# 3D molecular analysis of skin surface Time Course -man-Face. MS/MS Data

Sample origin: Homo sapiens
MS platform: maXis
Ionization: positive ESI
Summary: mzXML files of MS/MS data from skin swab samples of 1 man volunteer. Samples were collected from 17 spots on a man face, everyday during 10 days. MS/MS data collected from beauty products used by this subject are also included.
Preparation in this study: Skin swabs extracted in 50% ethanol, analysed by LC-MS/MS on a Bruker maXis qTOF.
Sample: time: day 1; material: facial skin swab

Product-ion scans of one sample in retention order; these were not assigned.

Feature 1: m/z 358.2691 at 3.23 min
132.0785  15; 132.1012  14; 181.1077  16; 184.1253  15; 199.1818  100
200.1847  20; 205.0853  16; 217.0461  17; 220.9515  17; 227.1751  91
228.1658  27; 228.1899  18; 245.1714  14; 245.1916  21; 250.1500  31
255.1529  15; 273.1426  15; 285.1248  16; 310.0872  15; 313.2566  17
317.0689  19; 319.0993  17; 321.1112  17; 325.2149  18; 334.0860  18
340.2658  21; 351.1935  16; 356.2917  17

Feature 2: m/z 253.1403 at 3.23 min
75.0851  31; 102.8814  11; 109.1057  30; 133.9654  24; 135.1174  26
155.0857  17; 172.0999  33; 173.1380  23; 191.9825  35; 197.0454  30
222.0504  38; 231.0701  12; 234.1754  34; 237.1482  19; 253.1398  100

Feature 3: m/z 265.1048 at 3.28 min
107.0469  25; 107.0799  72; 115.0490  65; 117.0688  72; 117.0944  90
119.0800  63; 125.0296  87; 126.1001  65; 135.0641  17; 139.0871  8
144.0587  78; 156.0588  70; 174.0715  65; 182.9012  70; 204.8914  67
205.0728  100; 206.0860  95; 207.1339  60; 217.0828  73; 227.0578  67
227.1357  38; 229.1408  55; 231.2304  82; 235.0991  73; 245.0703  88
247.0322  78; 249.1051  75; 263.1350  70

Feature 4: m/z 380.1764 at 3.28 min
120.0842  64; 132.0945  34; 136.0536  60; 139.0343  44; 141.0693  35
142.0733  57; 150.0656  44; 160.1705  35; 166.0624  46; 171.0987  42
180.1847  36; 189.0924  41; 206.0811  40; 219.1534  36; 231.1577  40
247.1318  67; 248.1401  100; 249.1344  44; 250.1356  50; 254.1524  42
265.1195  41; 293.1792  37; 297.2039  34; 335.1854  38; 337.1815  48
365.1861  67; 370.2199  43; 372.2024  44

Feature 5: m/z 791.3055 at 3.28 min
129.1014  39; 137.0653  32; 214.1587  31; 216.1380  39; 305.1409  35
308.1870  34; 337.1121  31; 413.1659  31; 466.1665  33; 490.2104  28
514.1772  35; 539.0672  30; 547.1841  29; 603.2010  100; 629.2460  37
698.7914  29; 711.3691  31; 734.3510  36; 737.9744  35; 744.0639  43
749.1486  32; 768.0546  33; 773.0434  35; 786.1301  41; 788.3190  30
788.9730  35; 789.0736  39; 789.3624  32

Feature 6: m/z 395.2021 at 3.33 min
110.0683  20; 135.0434  24; 178.0858  20; 181.0488  24; 199.1745  8
213.1087  23; 227.1719  26; 230.2208  21; 233.1685  21; 243.0012  18
245.1030  32; 251.1126  26; 311.1669  24; 330.1689  27; 334.1735  13
346.9212  13; 347.1882  30; 352.9937  15; 353.2143  27; 359.2546  23
374.2097  11; 377.2188  26; 379.2160  20; 382.7122  9; 386.3965  20
395.2027  100

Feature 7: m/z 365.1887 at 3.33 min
156.8904  29; 158.1018  76; 181.0355  73; 183.0629  73; 203.0582  79
231.0974  100; 241.0320  71; 245.9762  53; 253.1461  66; 253.1699  63
257.1630  66; 307.1819  66; 309.1839  60; 310.0489  84; 321.1399  48
332.2081  74; 358.2180  97; 359.0547  85; 363.1696  61; 363.2037  69
365.1941  50

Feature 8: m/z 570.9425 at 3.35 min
139.0837  60; 182.0518  58; 199.0706  65; 199.1970  61; 202.0838  66
213.1262  56; 236.0982  54; 249.1327  54; 290.9889  52; 302.1482  60
318.1758  59; 417.0306  56; 417.1241  66; 444.3077  58; 457.3355  56
489.5876  100; 489.9013  71; 490.2549  55; 531.2773  61; 537.2300  79
539.4974  67; 547.7108  80; 554.2699  74; 564.9384  61; 565.2538  83
567.8751  64; 567.9320  61; 569.1992  54

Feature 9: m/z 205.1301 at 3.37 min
103.9318  7; 110.0098  4; 116.1382  4; 132.8367  5; 133.0443  6
143.9563  7; 143.9966  8; 145.9293  6; 149.0193  3; 158.8735  5
165.0611  6; 178.1207  41; 178.1920  2; 179.0379  8; 179.1337  8
188.0593  6; 195.0863  7; 196.1301  6; 205.1301  100

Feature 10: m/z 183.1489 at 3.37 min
84.0780  23; 92.0416  25; 95.0036  23; 97.9653  29; 97.9890  21
98.9686  31; 127.0144  40; 129.0155  13; 130.0212  23; 135.0249  27
140.9530  34; 141.9576  29; 142.9596  18; 143.9704  25; 155.0014  21
155.0445  52; 156.1349  100; 157.1348  34; 163.1184  23; 163.9915  26
181.0894  37; 183.1481  35

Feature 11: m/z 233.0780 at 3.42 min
99.9889  83; 130.1006  69; 175.0287  100; 196.1664  100; 198.9554  80
212.9663  56; 216.8057  89; 217.0343  74; 231.0640  82; 231.1003  96

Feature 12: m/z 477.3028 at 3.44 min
120.0800  73; 130.0621  39; 158.0843  41; 159.0994  38; 203.1206  41
213.0913  44; 213.9201  45; 219.1506  40; 231.1694  100; 251.1157  38
259.1020  79; 279.1311  40; 281.1030  40; 296.8097  59; 297.1457  45
309.0264  42; 313.2320  40; 330.1833  45; 346.1971  87; 399.0727  44
428.7068  38; 429.2715  38; 431.3110  40; 451.2101  40; 451.7937  42
469.0633  46; 471.9731  50; 475.2649  49

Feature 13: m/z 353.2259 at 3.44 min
108.9834  33; 120.0856  36; 191.0984  42; 194.1230  60; 197.1181  29
218.9062  14; 225.1725  12; 226.0334  40; 258.0830  48; 268.9607  33
279.1344  45; 283.1322  58; 295.1559  50; 300.2001  43; 304.8075  5
307.1539  39; 312.1024  40; 313.0771  42; 314.2120  48; 335.2112  43
343.2056  36; 348.9928  20; 351.1788  100; 351.2033  77; 351.2533  41
351.7122  22; 353.2271  47

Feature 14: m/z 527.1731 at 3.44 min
121.0844  31; 153.0574  48; 154.0624  41; 181.0493  100; 182.0431  37
185.0799  27; 189.1664  26; 199.0678  34; 207.0939  27; 230.1242  32
242.1983  27; 271.1028  28; 274.9373  27; 277.1130  26; 300.1898  26
312.8763  28; 313.2003  27; 337.1050  29; 343.1143  27; 377.2149  27
405.2270  35; 409.9160  34; 440.2226  28; 440.6988  35; 452.5428  33
455.9788  28; 471.1864  45; 525.5174  34

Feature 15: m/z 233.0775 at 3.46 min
116.0011  8; 138.9218  9; 142.8193  7; 151.0728  12; 158.9889  10
161.1090  7; 164.0553  8; 167.0745  8; 168.0742  11; 170.1499  11
178.0885  11; 190.9691  12; 191.9330  4; 211.0856  4; 214.1210  14
218.9916  13; 227.1119  8; 231.1059  18; 231.1458  12; 233.0778  100

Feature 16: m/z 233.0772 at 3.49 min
133.8204  5; 134.0300  5; 136.9700  4; 143.9992  5; 144.9561  4
145.1239  4; 147.9063  6; 151.9737  5; 167.0643  5; 167.9994  5
168.0794  6; 177.0092  4; 189.0351  4; 190.9390  5; 195.1031  6
195.1421  5; 196.0857  6; 196.1359  6; 197.0428  7; 209.0952  6
213.0188  6; 213.1088  8; 215.0074  5; 231.0757  6; 231.0848  5
231.0934  5; 231.1853  4; 233.0779  100

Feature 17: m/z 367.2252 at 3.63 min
114.9232  28; 171.0598  50; 197.0092  32; 211.1434  38; 219.1296  36
223.1641  45; 249.1076  59; 286.9393  35; 291.1146  34; 291.1553  30
301.0353  53; 303.1489  26; 305.1447  39; 318.2326  39; 327.1598  40
331.1859  29; 331.2113  41; 331.3453  49; 333.2137  40; 341.2359  48
349.1862  28; 349.2197  38; 350.2022  43; 351.1825  32; 355.1096  31
365.1341  55; 365.1895  100; 365.2418  48

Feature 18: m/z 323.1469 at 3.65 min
117.0434  9; 179.0299  8; 186.0750  7; 211.0942  11; 224.9426  9
225.1396  8; 227.8834  8; 232.0999  8; 234.1389  9; 240.0812  10
242.2014  13; 249.1515  12; 262.0533  11; 265.1489  9; 268.1681  10
271.2012  8; 276.1140  9; 289.1009  10; 301.0352  10; 301.0939  12
304.1650  12; 305.1655  8; 312.1305  11; 320.7975  10; 321.1184  9
321.1732  33; 321.2433  10; 323.1456  100

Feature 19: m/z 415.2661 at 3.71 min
107.0532  79; 161.8323  75; 165.1967  58; 185.0123  58; 193.0817  29
207.1426  83; 216.9435  96; 232.0939  92; 259.0046  83; 265.1197  63
266.0181  67; 269.1924  77; 272.2083  92; 277.0832  50; 277.2191  44
287.1752  71; 295.2208  77; 336.1410  21; 353.8130  81; 356.8932  63
360.1831  21; 368.8275  31; 377.2612  44; 379.2198  71; 399.2635  75
413.2114  83; 413.2755  100; 413.7530  92

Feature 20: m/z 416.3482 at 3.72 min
117.0689  6; 124.0525  6; 167.0695  6; 173.0518  7; 181.1213  7
194.1259  6; 205.0905  11; 235.0964  7; 257.0770  6; 269.1796  9
270.1274  7; 275.1520  7; 309.1981  6; 311.1259  6; 322.9187  6
327.1779  7; 330.1149  7; 343.1027  7; 357.1567  6; 373.1596  8
383.1330  6; 383.2226  7; 385.2240  7; 407.1487  6; 413.9720  7
414.2093  10; 414.4459  7; 416.3503  100

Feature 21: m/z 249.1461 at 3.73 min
121.0276  79; 121.1108  42; 154.0664  48; 163.0347  63; 193.0846  40
205.0741  29; 206.0397  100; 214.0076  94; 232.1001  46; 233.1595  56
247.0983  50

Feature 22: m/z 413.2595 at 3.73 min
95.0833  100; 102.0454  51; 133.0480  26; 167.0644  51; 204.1489  40
231.1732  46; 249.0763  49; 271.8507  25; 279.1147  63; 313.1830  32
330.3789  51; 340.1340  54; 344.1984  66; 348.1050  69; 359.2531  65
360.2590  65; 373.2673  18; 375.2116  51; 378.2209  62; 381.2265  68
384.9701  49; 395.1742  52; 395.2019  68; 411.0413  57; 411.1422  48
411.2105  71

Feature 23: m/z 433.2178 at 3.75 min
119.0889  41; 131.0505  38; 134.0693  37; 137.0562  40; 143.0812  39
159.0895  50; 161.9793  28; 173.0926  31; 189.1289  32; 191.8835  27
202.1151  32; 207.1514  31; 220.0858  43; 241.1002  35; 245.0814  37
280.2530  35; 296.0732  32; 307.1689  100; 308.1666  31; 308.1910  33
315.1726  29; 319.1779  42; 333.2067  30; 334.1883  27; 349.1863  29
361.1903  36; 362.1744  53; 397.1827  28

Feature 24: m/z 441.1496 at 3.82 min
117.0710  23; 120.0856  31; 144.0827  32; 150.0537  25; 164.1496  29
195.1114  29; 226.8631  34; 246.9355  24; 250.2775  27; 251.1599  21
263.1402  23; 277.1562  32; 279.1478  22; 284.1311  25; 293.2578  27
295.2072  26; 324.0569  32; 341.1109  26; 351.1713  28; 366.1912  31
369.1947  41; 395.8984  21; 405.0869  32; 414.2228  29; 438.1872  37
439.2249  46; 439.2674  29; 441.1546  100

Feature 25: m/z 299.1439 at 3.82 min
141.1616  20; 177.1283  15; 201.1512  21; 211.0654  13; 212.0757  12
237.2250  16; 241.0629  19; 245.1591  15; 253.0953  15; 253.8893  16
256.7355  25; 257.2460  17; 263.2758  6; 281.1631  7; 282.1485  14
283.0988  11; 284.2015  19; 287.1416  14; 296.2442  5; 297.1664  11
297.2659  8; 299.1471  100

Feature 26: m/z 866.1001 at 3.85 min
112.0398  62; 195.1057  76; 197.0873  85; 299.1147  61; 311.1676  70
421.1536  74; 437.2209  61; 449.2209  73; 454.2208  59; 493.9589  62
558.1655  74; 594.2404  61; 651.1154  65; 661.5731  82; 679.0563  83
685.9660  88; 693.1840  100; 720.6037  59; 746.8687  73; 754.7709  62
758.2792  58; 796.9090  58; 837.7711  89; 859.4437  59; 861.9009  83
863.6021  77; 864.3041  71; 864.4387  83

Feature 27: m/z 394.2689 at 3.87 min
107.0841  70; 109.0621  61; 142.0877  89; 149.0291  56; 158.9262  46
158.9638  57; 161.0787  51; 189.0733  46; 195.1392  49; 203.0951  63
207.0911  16; 235.0077  37; 263.1337  83; 263.1563  59; 292.8966  33
320.8403  36; 335.2039  64; 359.2056  37; 365.0722  57; 367.6971  57
380.2592  46; 391.2038  24; 392.2128  100; 394.2722  54

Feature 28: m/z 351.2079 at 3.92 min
116.0525  17; 151.0745  12; 161.0887  21; 204.0634  12; 235.1511  14
237.1145  15; 291.1382  16; 293.0908  11; 311.1888  18; 317.2037  10
331.2220  16; 349.1471  16; 349.1862  15; 351.2114  100

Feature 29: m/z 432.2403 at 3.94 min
107.9653  31; 109.0995  26; 122.0257  30; 153.0551  27; 197.0986  36
209.0864  24; 213.1552  20; 216.8849  32; 244.1317  22; 257.1342  24
265.2136  22; 268.1192  21; 283.2489  20; 293.2100  30; 311.2226  31
312.2254  26; 323.7809  8; 351.0332  20; 375.2036  22; 377.0138  12
377.1955  23; 397.2101  22; 399.2396  16; 414.2348  18; 415.2319  19
426.1555  24; 430.1956  30; 432.2402  100

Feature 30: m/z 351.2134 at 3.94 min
125.0052  24; 172.1077  23; 194.8501  10; 201.1201  20; 207.1455  25
215.1006  20; 277.2223  20; 283.1589  22; 293.1896  15; 305.9900  10
317.2001  17; 349.1998  10; 349.2053  63; 351.2127  100

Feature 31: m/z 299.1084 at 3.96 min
165.8932  9; 181.1185  8; 183.0656  7; 202.1290  7; 205.1595  8
207.0679  10; 221.1143  7; 235.1938  6; 239.2370  7; 240.2385  12
257.2413  9; 257.9103  7; 258.1501  7; 258.2429  8; 258.9310  6
263.1627  8; 264.1678  5; 265.1030  7; 269.0880  8; 269.9898  9
271.0832  11; 275.1122  5; 287.7320  6; 297.0909  10; 297.1629  13
297.2573  6; 297.2668  8; 299.1108  100

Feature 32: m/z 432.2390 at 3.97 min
119.0475  17; 152.0448  17; 173.1302  31; 194.1164  25; 249.1358  16
261.8406  17; 271.1094  20; 286.7774  11; 293.2127  31; 299.1080  22
304.1180  20; 305.1516  13; 311.2134  23; 330.1291  12; 331.1424  21
337.0721  21; 355.1658  19; 376.2298  15; 381.0358  19; 412.2403  16
412.2969  22; 414.2252  13; 415.2401  20; 418.2344  21; 429.2261  24
429.7788  18; 430.2180  39; 432.2404  100

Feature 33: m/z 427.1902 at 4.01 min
113.0702  23; 208.0803  20; 231.1215  14; 237.1114  13; 252.0310  19
267.1585  17; 277.3150  15; 287.0941  15; 294.2264  11; 330.2410  17
337.2583  23; 340.2180  14; 349.9488  22; 350.2020  20; 351.1859  12
351.2195  16; 363.1347  16; 371.0859  22; 373.1435  18; 378.8283  14
391.1674  14; 393.2256  17; 410.7503  11; 424.1487  12; 424.2552  14
425.2144  29; 425.2494  35; 427.1945  100

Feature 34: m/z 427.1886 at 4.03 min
137.9219  12; 147.1303  7; 187.0918  18; 203.0044  17; 216.1470  12
220.9339  6; 224.0004  19; 227.0880  18; 247.1482  12; 276.2061  10
283.1456  14; 293.0091  5; 337.2001  10; 338.2462  8; 368.0712  18
384.7161  10; 387.6965  2; 388.1669  12; 391.2944  18; 411.1380  9
411.3357  13; 421.8445  8; 425.2311  46; 425.2975  14; 427.1938  100

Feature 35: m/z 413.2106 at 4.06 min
97.0613  16; 125.0564  13; 131.0901  24; 181.0462  18; 182.9417  16
185.0962  17; 205.0968  13; 224.1702  11; 240.1368  18; 271.1586  13
289.8662  13; 299.2010  10; 301.1458  11; 318.1296  14; 331.7077  10
333.0430  11; 333.2064  11; 335.2112  9; 351.1563  18; 357.0211  11
371.1897  16; 381.2302  10; 399.1993  10; 409.9241  13; 410.2587  16
411.1702  11; 411.1985  13; 413.2122  100

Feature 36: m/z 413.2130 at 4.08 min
119.0801  17; 170.1084  17; 201.1117  10; 203.0696  15; 213.0419  18
233.0773  18; 266.1382  13; 280.8929  16; 284.1848  21; 287.0775  13
288.0359  14; 301.1872  12; 311.2169  15; 312.0707  13; 330.1906  15
360.2285  22; 367.1973  8; 370.1972  7; 371.1705  15; 375.0649  20
395.1740  18; 397.2300  21; 409.9846  13; 410.2183  21; 411.1885  17
411.2259  15; 411.3081  20; 413.2154  100

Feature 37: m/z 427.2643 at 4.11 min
97.9044  15; 120.0814  15; 133.0595  15; 187.7840  16; 209.1154  17
224.0959  26; 243.1349  17; 267.1557  18; 304.1167  22; 307.0880  18
321.9396  22; 351.2126  17; 356.2209  18; 361.1512  20; 365.1373  14
366.2639  29; 374.7801  20; 389.1835  16; 409.2760  8; 411.1989  34
420.9337  14; 421.0603  34; 423.9649  11; 425.2081  35; 425.2200  19
425.2394  50; 425.2500  47; 427.2603  100

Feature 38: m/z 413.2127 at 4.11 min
93.0699  39; 121.1021  43; 140.0384  38; 141.9787  42; 205.0172  35
217.0669  39; 259.0530  31; 305.1797  43; 308.0269  14; 346.1990  30
352.9379  30; 359.1833  27; 359.3832  33; 369.6578  66; 375.2542  42
379.2241  30; 410.2550  26; 411.2069  28; 411.3441  38; 413.2163  100

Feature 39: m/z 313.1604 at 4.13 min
109.8618  3; 130.1734  15; 141.1239  23; 155.1057  23; 165.1304  5
183.1007  18; 208.7874  22; 233.9230  9; 253.0118  18; 253.1796  20
259.1298  15; 268.9576  25; 282.9884  17; 294.2097  17; 311.1540  14
311.2383  20; 311.3085  26; 313.1598  100

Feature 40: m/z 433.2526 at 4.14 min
115.8469  26; 139.1143  22; 158.9640  29; 160.1355  33; 178.0541  30
181.0436  30; 199.1185  27; 203.0782  32; 209.0751  34; 228.1330  26
242.0591  26; 260.1400  23; 267.0646  21; 293.2111  100; 294.2105  34
302.9239  25; 311.0873  32; 311.2250  78; 312.2292  22; 329.2115  28
357.2245  30; 375.1307  23; 378.1241  23; 413.1808  26; 414.2191  28
417.2260  21; 417.2677  43; 433.2522  34

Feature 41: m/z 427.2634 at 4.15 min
110.0684  12; 115.0343  14; 116.0676  9; 165.0920  16; 178.0541  8
193.1234  10; 196.9982  9; 220.9399  10; 226.9592  15; 246.0576  6
257.0866  13; 259.1106  13; 291.1148  17; 295.1288  12; 299.1771  13
302.7715  13; 313.1266  9; 335.2130  12; 367.9378  12; 373.2327  10
374.1253  12; 381.1411  10; 413.2030  10; 422.6790  9; 425.1459  23
425.2293  14; 425.2782  16; 427.2656  100

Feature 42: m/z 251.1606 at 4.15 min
161.1369  15; 187.0647  26; 189.1474  14; 199.0455  19; 205.0941  15
212.0034  14; 216.0213  17; 216.1998  16; 235.1727  17; 249.1037  21
249.1423  12; 249.1706  24; 251.1610  100

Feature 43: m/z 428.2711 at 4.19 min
103.0633  81; 107.0842  65; 109.0643  72; 135.9332  100; 162.0680  68
177.0782  49; 181.1214  54; 187.8959  67; 203.1038  79; 221.1560  67
246.1544  95; 251.1759  79; 271.0802  54; 281.8513  79; 293.2104  67
318.1725  89; 336.2232  77; 364.2137  88; 371.1786  89; 373.2059  75
381.7787  91; 383.1761  58; 393.0526  54; 410.2591  70; 413.2112  51
425.2199  54; 425.2650  72; 426.2219  51

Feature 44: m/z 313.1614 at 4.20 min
127.1483  2; 150.8715  2; 162.0982  2; 163.0778  2; 164.1139  2
173.2140  3; 184.1470  2; 186.9992  3; 197.0287  2; 202.8597  3
212.2018  13; 213.2064  2; 216.9385  2; 223.1432  3; 247.2702  2
250.0949  3; 255.0703  2; 255.1562  2; 255.3183  3; 265.1845  2
272.0840  3; 273.9317  2; 281.0866  3; 296.9846  2; 298.1965  2
311.1544  4; 311.1914  2; 313.1641  100

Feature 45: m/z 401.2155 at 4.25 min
112.0820  15; 121.0626  19; 135.0504  22; 139.0744  15; 139.8500  22
140.0548  17; 149.0680  19; 171.1015  17; 199.0707  17; 213.1030  21
222.1129  16; 227.1181  18; 236.1534  15; 241.1341  18; 241.1805  22
257.0100  15; 268.9576  21; 269.9312  23; 275.1982  18; 291.1147  15
294.8210  18; 303.1178  20; 317.0409  14; 318.0836  17; 392.2046  25
398.3046  20; 399.2240  17; 401.2163  100

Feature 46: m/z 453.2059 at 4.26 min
120.0835  18; 162.1338  17; 179.1419  19; 184.2336  26; 209.0578  15
216.8704  20; 235.2123  18; 251.1947  23; 265.9858  6; 267.1589  15
309.1490  17; 314.1699  19; 315.2043  15; 338.9934  19; 341.2250  20
363.2305  13; 379.2317  14; 388.8810  14; 413.2607  14; 415.2444  12
420.1989  24; 436.1567  16; 437.1673  13; 445.0130  18; 446.2861  10
451.2246  31; 451.2697  18; 453.2080  100

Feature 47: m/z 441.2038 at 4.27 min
78.9909  7; 186.1239  9; 197.0791  10; 199.0791  9; 217.0462  6
237.0472  7; 308.1978  8; 311.1468  8; 316.2440  6; 325.1398  9
342.2294  9; 343.0362  9; 358.9153  7; 366.4274  7; 382.8018  6
386.8192  9; 388.7361  11; 404.8506  8; 405.0950  7; 407.2168  11
412.2445  10; 425.1334  7; 425.1703  9; 425.3263  13; 438.1082  11
438.2498  6; 439.2383  15; 441.2095  100

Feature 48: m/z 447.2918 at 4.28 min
167.0797  43; 190.9444  42; 203.0441  28; 237.1116  35; 248.1630  34
257.1056  30; 279.1744  34; 289.0943  34; 309.1630  23; 317.2074  32
320.1278  34; 363.1090  40; 384.0567  30; 395.8668  43; 409.1066  38
409.2475  40; 427.1836  46; 431.0880  46; 431.2533  34; 437.7208  42
445.2354  29; 445.3132  32; 447.2910  100

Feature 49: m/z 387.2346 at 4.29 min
151.0403  40; 157.1199  26; 165.0894  42; 167.0412  44; 167.0669  41
171.1027  43; 227.1210  39; 233.0592  31; 259.1746  46; 261.1038  40
299.8935  31; 311.9338  32; 313.1935  33; 351.2684  34; 354.2364  34
371.2129  38; 385.2156  40; 385.2629  43; 387.2400  100

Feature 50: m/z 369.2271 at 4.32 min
141.0908  28; 146.0821  42; 146.9953  48; 161.0940  30; 203.0442  40
225.1249  40; 249.1675  33; 273.1715  40; 277.1895  59; 349.1864  32
367.1061  28; 367.2098  100; 367.2395  29

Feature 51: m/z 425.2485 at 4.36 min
136.0816  31; 181.0462  23; 217.0462  24; 248.2634  24; 249.1359  19
270.2909  23; 276.0474  26; 288.9175  27; 295.1115  20; 334.6831  37
352.9863  15; 368.2622  18; 383.2381  24; 387.2617  22; 388.2023  20
388.6887  22; 391.2512  23; 392.2321  21; 396.1678  17; 398.1827  27
399.7411  26; 407.2891  28; 408.2657  17; 413.2756  23; 422.2861  18
423.1659  23; 423.2261  46; 425.2529  100
